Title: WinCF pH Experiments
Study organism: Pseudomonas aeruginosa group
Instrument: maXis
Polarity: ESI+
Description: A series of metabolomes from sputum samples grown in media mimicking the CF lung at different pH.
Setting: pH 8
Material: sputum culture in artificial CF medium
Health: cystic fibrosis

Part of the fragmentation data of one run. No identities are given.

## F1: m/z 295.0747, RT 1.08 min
++++ (over 50%): 112.0508 152.0577 | +++ (20 to 50%): 135.0311 153.0586 | ++ (5 to 20%): 73.9310 97.0320 110.0366 111.0565 111.0774 114.0276 124.9918 129.1012 143.0834 153.0419 175.1255 179.0988 191.1513 201.0798 209.1357 247.1453 275.1422 277.2166

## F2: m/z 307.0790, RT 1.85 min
++++ (over 50%): 136.0601 152.0558 | +++ (20 to 50%): 135.0335 153.0560 | ++ (5 to 20%): 73.9942 101.0613 109.0587 127.0916 131.0775 133.0351 134.0112 147.1153 171.0095 173.1163 178.0733 181.0004 193.0824 193.1239 199.1787 222.0903 231.1214 250.0189

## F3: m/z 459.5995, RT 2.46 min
++++ (over 50%): 112.0513 136.0613 152.0566 | +++ (20 to 50%): 137.0608 348.0680 | ++ (5 to 20%): 113.0554 119.8762 126.0518 135.0300 144.0742 178.0044 181.0833 186.0934 213.0836 238.1201 245.1369 247.1014 274.1274 330.0605 344.0951 382.0249 443.2186

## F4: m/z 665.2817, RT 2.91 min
++++ (over 50%): 233.1483 302.0988 433.1386 665.2798 | +++ (20 to 50%): 136.0578 187.0697 215.1367 244.1699 272.1575 274.1011 288.1173 304.0970 362.1868 370.1012 387.1397 401.1997 403.1470 405.1474 458.1866 516.1771 534.1760 534.2351

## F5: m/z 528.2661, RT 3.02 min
++++ (over 50%): 217.1190 | +++ (20 to 50%): 218.1259 | ++ (5 to 20%): 118.0875 129.1097 130.0518 131.0799 138.0077 151.1131 152.0577 156.0818 159.0993 175.0729 199.1068 204.1155 227.1100 278.1640 284.1734 292.1227 302.1307 394.1125 407.1179 526.2991

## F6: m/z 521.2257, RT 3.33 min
++++ (over 50%): 136.0755 | +++ (20 to 50%): 155.0825 227.0664 344.1152 | ++ (5 to 20%): 91.9983 116.0336 119.0549 127.1253 129.0961 130.0759 137.0783 181.0588 187.0837 187.1109 210.1400 229.1412 261.0795 262.1443 274.1472 308.0641 315.1765 362.1391

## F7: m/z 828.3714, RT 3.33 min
++++ (over 50%): 454.1935 | +++ (20 to 50%): 357.1738 426.1970 455.1962 525.2335 | ++ (5 to 20%): 102.0549 191.0495 321.1310 341.1128 375.1820 409.1738 428.2134 431.8513 452.8407 513.2252 516.1880 526.0117 530.9513 578.2239 640.2562 658.6667 659.5138

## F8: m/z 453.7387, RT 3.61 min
++++ (over 50%): 230.0763 | +++ (20 to 50%): 202.0818 229.1550 231.0759 280.1342 417.2430 429.0363 451.2310 | ++ (5 to 20%): 109.1066 166.0851 168.1083 172.1059 184.0677 213.0536 229.1240 238.1223 280.9659 281.1115 288.1982 289.1996 343.1613 447.0564

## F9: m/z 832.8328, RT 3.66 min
++++ (over 50%): 229.1547 | +++ (20 to 50%): 230.1607 | ++ (5 to 20%): 120.9865 183.1542 187.1082 210.0795 247.1233 253.1118 255.1207 268.1574 274.1274 321.9955 375.2719 376.2580 441.2038 455.1795 541.0294 550.4744 639.1823 672.3116 681.2368 789.3014

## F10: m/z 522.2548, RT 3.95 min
++++ (over 50%): 302.1483 | +++ (20 to 50%): 227.1025 286.1036 303.1485 326.1751 | ++ (5 to 20%): 120.0830 142.1244 159.0910 181.0967 190.7969 205.0955 279.0863 298.1820 304.1149 304.3459 305.1279 308.1619 339.9668 386.6857 389.1948 399.1879 472.2698

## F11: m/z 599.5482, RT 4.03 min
++++ (over 50%): 599.5485 | +++ (20 to 50%): 140.1429 486.4174 | ++ (5 to 20%): 120.0764 147.1105 148.0523 170.0725 209.1039 258.1074 263.1326 300.8569 304.1863 313.1436 320.9156 355.1931 362.0249 385.0261 405.4349 430.2418 460.4085 512.0280 597.5301

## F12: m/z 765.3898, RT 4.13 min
++++ (over 50%): 302.1504 | ++ (5 to 20%): 136.0693 147.1153 155.0838 183.1111 184.0685 226.1548 227.1519 254.1539 261.1179 263.1486 303.1554 308.1547 369.2196 436.2498 463.0363 468.9793 542.2967 555.2903 560.7679 706.2452 712.0891
